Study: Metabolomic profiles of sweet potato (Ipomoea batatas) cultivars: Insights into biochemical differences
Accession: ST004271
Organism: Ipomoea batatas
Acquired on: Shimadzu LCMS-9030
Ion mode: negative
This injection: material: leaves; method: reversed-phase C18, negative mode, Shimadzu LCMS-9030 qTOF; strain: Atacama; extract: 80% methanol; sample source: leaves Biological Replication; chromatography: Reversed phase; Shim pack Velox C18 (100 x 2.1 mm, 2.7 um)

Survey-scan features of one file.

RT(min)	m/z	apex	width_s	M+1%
4.38	737.2836	1.0e3	6	-
4.38	594.2329	1.0e3	6	-
4.38	386.0970	3.7e3	6	-
4.38	622.2967	2.7e3	7	39
4.38	515.6238	1.3e3	5	-
4.38	781.2722	9.9e2	5	-
4.39	455.2289	1.7e3	5	-
4.39	499.2195	1.3e3	4	-
4.39	661.2529	1.0e3	8	-
4.39	617.1941	1.0e3	4	-
4.40	383.0758	3.0e3	6	-
4.40	489.2667	2.0e3	10	-
4.40	453.2196	1.4e3	3	-
4.40	436.1418	1.4e3	5	-
4.40	447.1303	1.4e3	4	-
4.40	407.1386	1.1e3	5	-
4.40	607.0933	9.9e2	5	-
4.40	717.3043	1.8e3	5	-
4.40	380.1752	1.7e3	4	-
4.40	577.1326	1.1e3	6	-
4.40	919.4406	1.1e3	4	-
4.40	687.2681	1.1e3	2	-
4.40	337.1333	2.6e3	6	-
4.40	603.2852	1.1e3	2	-
4.40	443.2294	1.0e3	26	-
4.41	341.0671	2.4e3	4	21
4.41	541.2670	1.0e3	6	-
4.41	469.2284	1.5e3	6	-
4.41	631.2086	1.6e3	7	-
4.41	543.1753	1.1e3	5	-
4.41	897.1911	1.1e3	5	-
4.42	451.2112	2.1e3	5	-
4.42	758.2761	1.2e3	4	-
4.42	379.0610	2.2e3	5	-
4.42	415.1038	1.5e3	6	-
4.42	603.2816	1.3e3	5	-
4.42	579.2827	3.9e3	5	-
4.42	383.1182	1.7e3	4	-
4.42	687.2670	1.3e3	2	-
4.42	625.1421	1.2e3	5	-
4.42	789.3024	1.1e3	6	-
4.42	497.0233	1.0e3	5	-
4.42	512.9603	9.9e2	7	-
4.43	673.1218	2.8e3	6	-
4.43	619.2782	1.6e3	8	46
4.43	550.2389	1.4e3	5	-
4.43	713.2823	1.3e3	5	57
4.43	687.2613	1.3e3	2	-
4.43	413.2189	1.1e3	5	-
4.44	757.2743	2.3e3	4	-
4.44	580.2861	1.4e3	5	-
4.44	503.0989	1.3e3	3	-
4.44	401.0886	1.2e3	4	-
4.44	673.2520	1.0e3	5	-
4.44	523.2772	4.4e3	4	-
4.44	549.2353	4.0e3	5	-
4.44	674.1255	1.1e3	5	-
4.44	469.1184	3.1e3	4	30
4.44	381.1599	2.0e3	5	-
4.44	557.1713	1.1e3	5	-
4.45	413.0890	3.3e3	3	31
4.45	553.2285	1.3e3	7	-
4.45	493.1771	1.1e3	7	-
4.45	541.1922	1.1e3	2	-
4.45	648.2752	9.8e2	7	-
4.45	425.1280	3.1e3	4	30
4.45	293.1066	2.9e3	5	-
4.45	729.2798	2.2e3	4	-
4.45	524.2806	1.1e3	4	-
4.45	457.1758	2.0e3	4	-
4.45	685.2868	1.9e3	3	-
4.45	583.2179	1.0e3	7	-
4.46	927.1492	2.2e3	3	50
4.46	477.2250	1.2e3	4	-
4.46	357.0624	1.2e3	4	-
4.46	426.1374	1.2e3	1	-
4.47	383.1387	2.8e3	4	24
4.47	423.3446	1.3e3	1	-
4.47	871.4556	1.2e3	6	48
4.47	779.1395	1.1e3	3	-
4.47	795.1252	2.9e3	8	47
4.47	931.2709	1.2e3	4	49
4.47	424.6814	1.0e3	6	-
4.48	855.0539	1.8e3	6	-
4.48	481.0928	1.3e3	8	-
4.48	916.3453	1.2e3	3	62
4.48	493.2105	1.2e3	3	-
4.48	959.2672	1.3e3	4	-
4.48	424.4650	2.4e3	7	-
4.48	893.1664	1.0e3	3	-
4.49	423.8058	3.4e3	5	-
4.49	424.8258	1.7e3	6	-
4.49	424.7602	1.5e3	7	-
4.49	312.9722	1.4e3	2	-
4.49	567.2220	1.0e3	16	-
4.49	427.0437	3.1e3	6	-
4.49	424.3952	2.1e3	6	-
4.49	595.0782	1.8e3	4	-
4.49	424.3170	1.5e3	7	-
4.49	328.0928	1.3e3	2	-
4.49	424.6296	1.3e3	6	-
4.49	327.9424	2.9e3	3	-
4.49	423.4463	2.9e3	7	82
4.49	778.1394	2.2e3	6	-
4.49	425.3793	1.3e3	6	61
4.50	467.1867	4.4e3	6	-
4.50	423.6407	2.7e3	4	-
4.50	423.6670	2.0e3	6	-
4.50	424.6003	1.7e3	7	-
4.50	344.0862	2.9e3	7	-
4.50	424.4144	2.1e3	7	-
4.51	423.3392	4.2e3	4	-
4.51	425.4653	1.3e3	2	-
4.51	927.2974	1.3e3	5	-
4.51	962.1531	1.1e3	10	-
4.51	420.2328	9.9e2	3	-
4.51	424.5116	2.5e3	5	-
4.51	424.4869	2.2e3	6	65
4.51	955.1633	2.1e3	5	56
4.51	449.2761	1.6e3	6	-
4.51	491.2870	1.5e3	7	-
4.51	424.6559	1.0e3	6	-
4.51	425.4977	9.8e2	7	53
4.51	492.0307	3.7e3	9	-
4.51	423.3071	3.5e3	2	-
4.51	423.5753	3.4e3	5	-
4.51	209.0948	2.3e3	6	-
4.51	423.4145	2.0e3	6	-
4.51	885.0429	1.7e3	6	-
4.51	425.4354	1.4e3	6	-
4.51	425.3266	1.3e3	6	-
4.51	468.1900	1.2e3	5	-
4.52	403.1981	2.7e3	7	-
4.52	942.1745	2.2e3	6	46
4.52	424.5672	2.0e3	6	66
4.52	419.2295	1.9e3	5	-
4.52	424.2922	1.8e3	7	-
4.52	425.4076	1.5e3	5	69
4.52	421.0707	3.6e3	6	-
4.52	872.0729	3.1e3	6	39
4.52	424.5384	2.4e3	6	-
4.52	593.2254	2.3e3	11	-
4.52	424.7934	1.6e3	7	-
4.52	811.2512	1.2e3	5	-
4.52	426.2609	1.0e3	2	63
4.52	423.7815	3.0e3	6	-
4.52	424.4388	2.3e3	6	-
4.52	424.3684	2.2e3	7	42
4.52	424.2662	2.1e3	6	-
4.52	891.0518	1.8e3	7	-
4.52	387.1097	1.0e3	15	-
4.52	424.7310	1.0e3	7	-
4.53	423.3706	3.6e3	6	-
4.53	344.0228	2.6e3	3	-
4.53	423.6874	2.6e3	6	-
4.53	343.9978	2.3e3	7	-
4.53	493.0287	1.7e3	9	-
4.53	463.2557	2.9e3	6	-
4.53	422.9558	2.4e3	2	-
4.53	506.9941	2.4e3	8	-
4.53	312.9703	1.7e3	2	-
4.53	296.1257	1.6e3	6	-
4.53	424.9569	1.3e3	6	-
4.53	422.0732	1.2e3	7	-
4.53	522.9652	1.2e3	7	-
4.53	931.0414	1.0e3	4	-
4.54	423.6234	3.5e3	5	-
4.54	423.3976	2.0e3	2	-
4.54	421.3050	1.5e3	2	-
4.54	297.1207	1.0e3	7	-
4.54	892.0556	1.0e3	7	-
4.54	527.0041	1.2e3	10	-
4.54	542.9968	1.0e3	9	-
4.54	929.1619	1.4e3	7	52
4.55	423.7100	2.4e3	6	-
4.55	425.4696	1.2e3	2	-
4.55	446.0250	1.9e3	9	-
4.55	227.1288	1.8e3	6	-
4.56	480.9986	2.3e3	8	21
4.56	393.0758	1.4e3	4	-
4.56	513.0097	2.5e3	10	-
4.56	537.1991	1.1e3	7	-
4.57	961.1501	1.9e3	10	-
4.57	328.2217	1.6e3	9	-
4.57	367.1800	2.1e3	5	-
4.57	639.2339	1.4e3	5	41
4.58	485.2399	2.8e3	9	-
4.58	319.1227	1.4e3	7	-
4.58	600.2953	1.1e3	6	-
4.59	587.3086	1.8e3	5	-
4.59	599.2843	1.9e3	5	-
4.59	505.1143	1.1e3	6	-
4.59	619.2786	1.0e3	7	-
4.59	589.3241	4.5e3	6	-
4.59	663.2675	1.9e3	6	-
4.59	759.2896	1.9e3	5	-
4.60	553.2299	1.5e3	5	-
4.60	373.1875	1.1e3	5	-
4.60	625.1425	1.0e3	5	-
4.61	598.2817	4.1e3	5	-
